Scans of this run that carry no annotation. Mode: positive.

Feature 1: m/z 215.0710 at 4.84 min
110.0264  49 / 145.0646  37 / 168.0777  48 / 184.1129  192 / 190.0502  90 / 190.1542  36 / 204.0637  176 / 212.1077  179 / 213.0686  51 / 215.0715  1000

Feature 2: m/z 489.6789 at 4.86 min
268.0969  523 / 269.1006  85 / 298.0755  92 / 314.0861  90 / 316.0865  166 / 328.1015  227 / 333.1133  140 / 334.0962  249 / 342.1176  625 / 489.6789  1000

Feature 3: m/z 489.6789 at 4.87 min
268.0970  519 / 269.1004  87 / 314.0872  87 / 316.0858  185 / 328.1032  284 / 333.1139  193 / 334.0964  227 / 342.1181  692 / 343.1210  83 / 489.6798  1000

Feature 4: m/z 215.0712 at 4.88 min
167.0733  43 / 171.0092  77 / 184.1139  380 / 200.0366  46 / 203.7853  49 / 204.0619  170 / 204.9211  47 / 206.0647  167 / 212.1095  148 / 215.0717  1000

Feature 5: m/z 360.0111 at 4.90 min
163.0720  116 / 184.1108  241 / 268.0951  1000 / 269.0998  193 / 270.1143  75 / 286.1020  95 / 314.1362  487 / 315.1414  156 / 333.1357  73 / 334.0995  86

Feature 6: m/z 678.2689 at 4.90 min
290.9111  73 / 336.1216  1000 / 337.1144  586 / 365.1372  510 / 406.9833  66 / 416.0938  80 / 538.5123  76 / 541.0031  66 / 569.8302  89 / 570.5720  64

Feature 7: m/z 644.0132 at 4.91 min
257.9463  67 / 268.0968  146 / 314.1388  134 / 336.1195  460 / 337.1185  65 / 493.5074  69 / 559.1057  69 / 564.2737  81 / 570.6174  69 / 644.0110  1000

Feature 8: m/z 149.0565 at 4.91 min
89.0627  54 / 103.0129  47 / 105.0362  256 / 107.0540  47 / 130.0859  50 / 146.0340  70 / 149.0595  1000

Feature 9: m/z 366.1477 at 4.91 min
107.9730  1000 / 110.0692  541 / 200.0851  479 / 217.0708  541 / 238.0558  583 / 240.1308  541 / 270.8647  458 / 271.0859  541 / 287.1451  500 / 288.9316  667

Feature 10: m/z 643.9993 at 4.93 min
101.0735  203 / 211.0681  182 / 212.1060  182 / 234.1600  238 / 237.9522  231 / 336.1231  1000 / 357.0026  196 / 365.1497  203 / 519.5014  245 / 566.7690  266

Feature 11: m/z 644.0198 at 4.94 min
84.0456  96 / 149.0558  96 / 170.8432  77 / 264.0636  88 / 265.0716  77 / 293.0091  71 / 309.2251  82 / 336.1231  126 / 392.9256  74 / 644.0157  1000

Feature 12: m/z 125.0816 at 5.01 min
84.9604  1000 / 99.0241  210 / 102.9705  210 / 107.0627  227 / 125.0852  806

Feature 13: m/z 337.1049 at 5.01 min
336.1217  147 / 336.9642  7 / 337.0021  5 / 337.1050  1000 / 337.2285  6

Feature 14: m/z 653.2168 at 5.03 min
197.0145  18 / 231.9524  24 / 256.9102  19 / 336.1218  142 / 337.1048  1000 / 338.1060  266 / 339.1128  25 / 399.0126  27 / 407.0784  20 / 561.3972  27

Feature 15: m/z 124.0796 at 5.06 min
83.0609  476 / 107.0616  1000

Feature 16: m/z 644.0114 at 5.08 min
179.0165  141 / 207.0665  90 / 252.9731  155 / 331.1829  138 / 337.1076  190 / 419.1362  103 / 455.0786  117 / 480.1703  100 / 592.4509  93 / 644.0120  1000

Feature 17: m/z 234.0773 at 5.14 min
97.9887  743 / 131.0028  1000 / 157.0992  657 / 176.9947  629 / 192.1165  600 / 217.0918  514

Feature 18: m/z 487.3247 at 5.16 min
105.0341  80 / 154.0178  66 / 162.0062  64 / 337.1022  71 / 370.0525  69 / 393.9690  64 / 437.0432  76 / 445.2867  142 / 452.3427  66 / 487.3247  1000

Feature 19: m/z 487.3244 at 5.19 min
95.0117  77 / 179.1404  77 / 222.1020  89 / 289.0233  80 / 291.1724  149 / 295.1974  80 / 309.9656  77 / 429.2224  92 / 445.2728  89 / 487.3270  1000

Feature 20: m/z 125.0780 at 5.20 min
84.9599  1000 / 100.0218  96 / 107.0636  96 / 108.0458  157 / 115.9635  118

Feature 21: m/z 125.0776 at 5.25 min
84.9324  320 / 84.9595  1000 / 98.0223  210 / 102.9720  260 / 107.0865  230 / 109.0260  190

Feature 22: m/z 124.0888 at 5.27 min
79.0531  35 / 80.0464  56 / 81.0671  34 / 98.0609  37 / 109.0325  43 / 113.9630  34 / 124.0864  1000

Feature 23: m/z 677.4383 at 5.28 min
160.9065  103 / 337.1043  439 / 338.1066  250 / 339.0970  78 / 340.9489  69 / 365.1334  684 / 366.1385  115 / 674.3746  105 / 674.5076  191 / 677.4445  1000

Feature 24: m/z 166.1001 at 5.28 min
84.9597  325 / 114.9709  63 / 116.9967  71 / 120.9795  68 / 124.0877  1000 / 125.0898  83 / 125.9850  77 / 143.9974  313 / 149.0760  91 / 166.0969  621

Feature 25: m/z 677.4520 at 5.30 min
191.0591  146 / 337.1009  621 / 337.2226  175 / 351.9972  184 / 365.1082  252 / 365.1376  1000 / 366.1316  150 / 425.2480  155 / 459.7375  165 / 618.4925  189

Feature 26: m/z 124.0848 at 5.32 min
81.0716  27 / 83.0601  25 / 116.9707  23 / 117.9586  22 / 124.0868  1000

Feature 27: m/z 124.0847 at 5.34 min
79.0557  23 / 83.0578  41 / 95.0713  32 / 124.0871  1000

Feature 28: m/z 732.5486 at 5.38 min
184.0720  376 / 204.9203  341 / 208.9794  376 / 218.1459  376 / 245.9843  376 / 337.1081  518 / 362.8746  376 / 446.0132  365 / 480.0228  435 / 732.5474  1000

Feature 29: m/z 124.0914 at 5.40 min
81.0705  1000 / 83.0590  895

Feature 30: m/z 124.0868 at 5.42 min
84.0449  111 / 124.0873  1000

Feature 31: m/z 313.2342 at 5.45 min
105.0336  105 / 149.0022  25 / 149.0340  34 / 149.0598  1000 / 150.0621  49 / 183.0997  26 / 266.9018  25 / 268.0955  62 / 275.2395  26 / 313.2359  267

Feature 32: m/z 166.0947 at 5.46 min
84.9599  754 / 120.9831  73 / 121.0653  95 / 123.0891  66 / 124.0878  1000 / 143.0049  95 / 144.0023  79 / 161.9940  95 / 162.0131  95 / 166.0962  868

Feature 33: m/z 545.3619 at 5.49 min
99.0819  79 / 214.1185  74 / 321.1688  85 / 333.9765  71 / 337.1053  159 / 339.0248  98 / 443.2752  74 / 484.2538  71 / 514.6219  71 / 545.3680  1000

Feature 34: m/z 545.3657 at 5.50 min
254.9040  58 / 274.2188  64 / 337.1089  121 / 338.1060  76 / 369.2830  66 / 423.2096  60 / 446.3073  82 / 503.3249  70 / 528.7509  68 / 545.3665  1000

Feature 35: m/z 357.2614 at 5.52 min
90.9711  53 / 163.0719  109 / 167.1221  55 / 189.1135  46 / 271.0962  46 / 272.1608  63 / 325.0837  51 / 326.0150  63 / 355.2865  114 / 357.2621  1000

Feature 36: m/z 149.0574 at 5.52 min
95.0507  50 / 105.0297  136 / 105.9497  32 / 108.0657  43 / 110.0836  51 / 149.0594  1000

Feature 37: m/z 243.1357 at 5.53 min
112.0542  54 / 133.9663  65 / 136.0629  50 / 195.0418  84 / 204.9814  52 / 215.1176  52 / 220.0800  67 / 225.1127  73 / 234.9960  67 / 243.1355  1000

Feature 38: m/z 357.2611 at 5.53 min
104.0034  46 / 177.0188  46 / 219.0347  42 / 220.0566  44 / 227.0400  44 / 255.8111  39 / 279.0668  46 / 289.9251  67 / 355.2902  46 / 357.2607  1000

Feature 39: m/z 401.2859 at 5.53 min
151.9785  54 / 253.1008  54 / 264.2822  84 / 303.0167  56 / 359.1225  82 / 372.0032  58 / 377.0068  92 / 378.0133  84 / 399.3069  106 / 401.2846  1000

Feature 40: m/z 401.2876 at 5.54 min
177.0129  54 / 195.1019  29 / 215.0179  30 / 328.8099  56 / 341.7188  29 / 363.0280  30 / 382.0253  58 / 387.0053  30 / 399.3100  115 / 401.2865  1000

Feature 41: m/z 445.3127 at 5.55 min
79.0531  66 / 101.0682  69 / 201.1234  83 / 297.0989  107 / 315.1014  85 / 384.2299  96 / 442.9330  69 / 443.2528  72 / 443.3446  171 / 445.3142  1000

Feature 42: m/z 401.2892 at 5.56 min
105.0337  40 / 153.1210  44 / 221.0268  69 / 257.0453  59 / 289.9696  45 / 337.9973  50 / 377.0065  54 / 399.0830  64 / 399.3075  188 / 401.2861  1000

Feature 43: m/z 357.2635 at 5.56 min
113.0901  48 / 163.0715  110 / 167.0747  60 / 185.9967  72 / 221.0082  60 / 231.9768  64 / 294.9907  78 / 348.0197  58 / 355.2808  82 / 357.2602  1000

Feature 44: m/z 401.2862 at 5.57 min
121.1006  46 / 190.9207  47 / 351.9745  64 / 357.0045  86 / 368.0067  44 / 376.9914  83 / 382.0052  113 / 391.0193  57 / 399.3106  103 / 401.2900  1000

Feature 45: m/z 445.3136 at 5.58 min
191.0279  74 / 261.0190  87 / 331.0742  95 / 336.0314  95 / 352.0171  92 / 403.7239  77 / 420.9829  87 / 443.3380  98 / 443.3911  106 / 445.3165  1000

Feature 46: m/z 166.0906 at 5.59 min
84.9587  500 / 124.0873  1000 / 125.0902  203 / 125.9895  156 / 141.0253  109 / 143.9970  250 / 150.0623  76 / 162.0081  562 / 163.0377  94

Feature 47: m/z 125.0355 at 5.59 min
84.9501  750 / 84.9630  857 / 102.9711  679 / 107.0578  1000

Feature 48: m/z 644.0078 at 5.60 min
124.0887  54 / 141.0985  88 / 149.0604  58 / 157.0273  67 / 188.9929  60 / 259.1177  103 / 332.1576  65 / 372.9402  65 / 571.0223  71 / 644.0081  1000

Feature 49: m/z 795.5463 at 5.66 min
136.0133  23 / 184.0715  51 / 286.9852  22 / 308.2948  36 / 457.0277  27 / 538.5204  25 / 617.3605  24 / 631.2567  21 / 736.4322  22 / 795.5457  1000

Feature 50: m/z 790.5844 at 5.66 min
168.0353  1000 / 175.1318  448 / 184.0719  581 / 299.1661  314 / 336.1552  371 / 623.9309  400 / 644.0193  352 / 742.0070  324 / 773.5568  333 / 790.5852  448

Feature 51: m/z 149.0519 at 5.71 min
105.0312  1000 / 106.0376  918 / 113.9601  653 / 120.9911  367 / 121.0732  571 / 135.0576  776

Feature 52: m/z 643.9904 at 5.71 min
85.0214  697 / 157.1436  744 / 342.8320  860 / 380.9732  977 / 393.0247  674 / 411.1402  605 / 442.2385  628 / 455.0824  697 / 561.2542  1000 / 593.0046  814

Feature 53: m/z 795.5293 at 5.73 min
198.9405  721 / 210.1248  837 / 241.0128  651 / 277.0017  837 / 279.9204  814 / 359.9470  906 / 538.5144  1000 / 650.0862  674 / 664.3366  744 / 666.6290  883

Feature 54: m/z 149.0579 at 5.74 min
81.0690  51 / 96.0570  56 / 104.0442  42 / 105.0330  139 / 139.0164  45 / 149.0600  1000

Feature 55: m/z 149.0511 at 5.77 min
80.9271  173 / 84.9586  255 / 105.0323  1000 / 106.0376  191 / 116.0014  191 / 121.9907  191 / 123.0950  218 / 131.0210  227

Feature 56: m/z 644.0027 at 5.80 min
105.0368  90 / 149.0521  102 / 262.9327  113 / 317.0707  87 / 390.9755  81 / 524.9457  81 / 540.7776  93 / 622.0266  131 / 629.3231  110 / 644.0049  1000

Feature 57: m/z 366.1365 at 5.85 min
173.9902  131 / 187.0773  152 / 222.9795  106 / 247.0633  152 / 257.0680  131 / 269.9900  91 / 301.2123  131 / 329.1941  81 / 337.2061  202 / 366.1396  1000

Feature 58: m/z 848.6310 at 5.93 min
117.0808  184 / 124.0810  177 / 175.1327  196 / 188.9943  177 / 279.0890  190 / 312.9838  209 / 349.2723  215 / 716.2095  177 / 798.9586  361 / 848.6215  1000

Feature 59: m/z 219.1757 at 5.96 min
105.0324  211 / 124.0598  92 / 127.9660  83 / 134.0123  89 / 152.0248  83 / 173.9859  86 / 194.0884  129 / 212.9984  125 / 217.1447  89 / 219.1724  1000

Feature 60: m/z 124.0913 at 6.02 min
84.0562  929 / 90.9425  929 / 113.9633  1000

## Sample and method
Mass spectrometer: impact
Study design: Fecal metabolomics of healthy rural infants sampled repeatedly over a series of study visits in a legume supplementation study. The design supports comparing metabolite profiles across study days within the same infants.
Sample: method: C18 reverse phase, ESI positive, Maxis Impact HD; run type: standard
Project: Malawi Legume Study
Keywords: Stool, metabolomics
Repository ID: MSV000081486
